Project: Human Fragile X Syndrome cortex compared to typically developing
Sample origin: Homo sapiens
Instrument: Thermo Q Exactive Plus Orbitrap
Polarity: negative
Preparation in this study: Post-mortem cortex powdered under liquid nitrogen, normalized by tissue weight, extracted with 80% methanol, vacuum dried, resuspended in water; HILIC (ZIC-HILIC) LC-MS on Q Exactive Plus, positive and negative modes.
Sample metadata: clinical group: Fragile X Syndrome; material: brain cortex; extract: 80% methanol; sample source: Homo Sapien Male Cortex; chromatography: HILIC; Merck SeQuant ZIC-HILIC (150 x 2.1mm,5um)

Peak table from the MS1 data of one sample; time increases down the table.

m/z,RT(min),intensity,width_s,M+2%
149.046,11.60,5.2e4,19,-
189.077,11.60,5.1e4,20,-
119.024,11.60,4.9e4,9,-
93.008,11.60,4.7e4,10,-
133.040,11.60,4.0e4,9,-
97.039,11.60,3.7e4,22,-
202.073,11.60,3.7e4,17,-
116.024,11.60,3.4e4,7,-
140.071,11.60,3.2e4,41,-
422.088,11.65,2.4e5,19,-
360.971,11.65,4.8e4,16,-
272.089,11.65,3.1e4,31,-
338.989,11.68,2.2e5,22,3
307.081,11.68,6.3e4,38,-
338.049,11.70,3.9e4,23,-
162.957,11.72,4.1e4,22,-
404.131,11.73,1.4e5,17,-
121.028,11.75,2.9e5,19,-
176.941,11.77,8.5e4,69,-
198.923,11.80,5.0e4,61,-
136.949,11.82,8.1e4,73,-
390.116,11.85,7.5e4,20,-
176.935,11.85,4.0e4,64,-
89.020,11.85,3.9e4,15,-
85.028,11.87,2.0e5,6,-
159.113,11.87,9.7e4,22,-
118.950,11.87,6.7e4,73,-
302.052,11.87,3.8e4,17,-
206.163,11.87,3.5e4,31,-
116.070,11.89,2.5e5,15,-
304.061,11.89,1.1e5,19,7
196.928,11.89,5.2e4,66,-
198.917,11.89,3.9e4,60,-
143.107,11.94,2.3e5,26,-
145.051,11.94,9.1e4,20,-
131.034,11.94,8.7e4,10,-
93.008,11.94,3.7e4,9,-
113.023,11.97,3.9e4,20,-
118.050,11.97,3.5e4,95,-
148.043,11.97,3.3e4,55,-
239.003,11.97,4.6e4,13,-
85.028,11.99,3.3e5,9,-
579.028,11.99,1.4e5,19,-
134.959,11.99,4.0e4,67,-
100.039,11.99,3.4e4,83,-
543.952,12.02,7.3e4,20,-
90.970,12.04,1.6e5,23,-
120.995,12.04,6.2e4,18,-
248.023,12.04,3.3e4,12,-
521.984,12.06,2.0e5,20,6
83.024,12.06,1.6e5,10,-
110.035,12.06,4.2e4,9,-
135.030,12.06,4.0e4,4,-
97.039,12.06,3.4e4,10,-
204.033,12.06,3.3e4,23,-
601.011,12.06,3.2e4,16,-
116.070,12.09,2.3e5,9,-
162.959,12.09,5.4e4,50,-
132.983,12.09,3.6e4,55,-
121.028,12.11,2.9e5,15,-
158.943,12.11,6.3e4,73,-
85.028,12.14,2.0e5,7,-
228.932,12.14,4.7e4,45,-
294.029,12.19,4.3e4,15,-
109.039,12.21,2.5e5,9,-
132.056,12.21,2.3e5,10,-
145.051,12.21,1.6e5,10,-
83.024,12.21,1.4e5,10,-
485.199,12.21,1.2e5,20,-
131.035,12.21,1.1e5,6,-
122.035,12.21,1.1e5,10,-
136.051,12.21,1.1e5,10,-
148.051,12.21,9.8e4,7,-
121.051,12.21,9.6e4,12,-
134.035,12.21,9.5e4,12,-
118.040,12.21,8.7e4,12,-
157.051,12.21,8.5e4,12,-
150.066,12.21,7.7e4,13,-
92.024,12.21,7.3e4,16,-
133.051,12.21,7.1e4,12,-
107.024,12.21,5.9e4,10,-
186.078,12.21,5.8e4,12,-
175.062,12.21,5.4e4,19,-
147.067,12.21,5.4e4,12,-
172.062,12.21,5.3e4,9,-
149.046,12.21,4.9e4,12,-
189.077,12.21,4.8e4,20,-
146.071,12.21,4.6e4,12,-
144.056,12.21,4.1e4,12,-
133.040,12.21,3.9e4,13,-
202.942,12.21,3.9e4,82,-
86.023,12.21,3.8e4,34,-
116.024,12.21,3.7e4,9,-
198.078,12.21,3.7e4,10,-
93.008,12.21,3.7e4,10,-
160.051,12.21,3.6e4,15,-
184.062,12.21,3.5e4,6,-
286.912,12.21,3.5e4,35,-
125.035,12.21,3.5e4,15,-
202.073,12.21,3.3e4,10,-
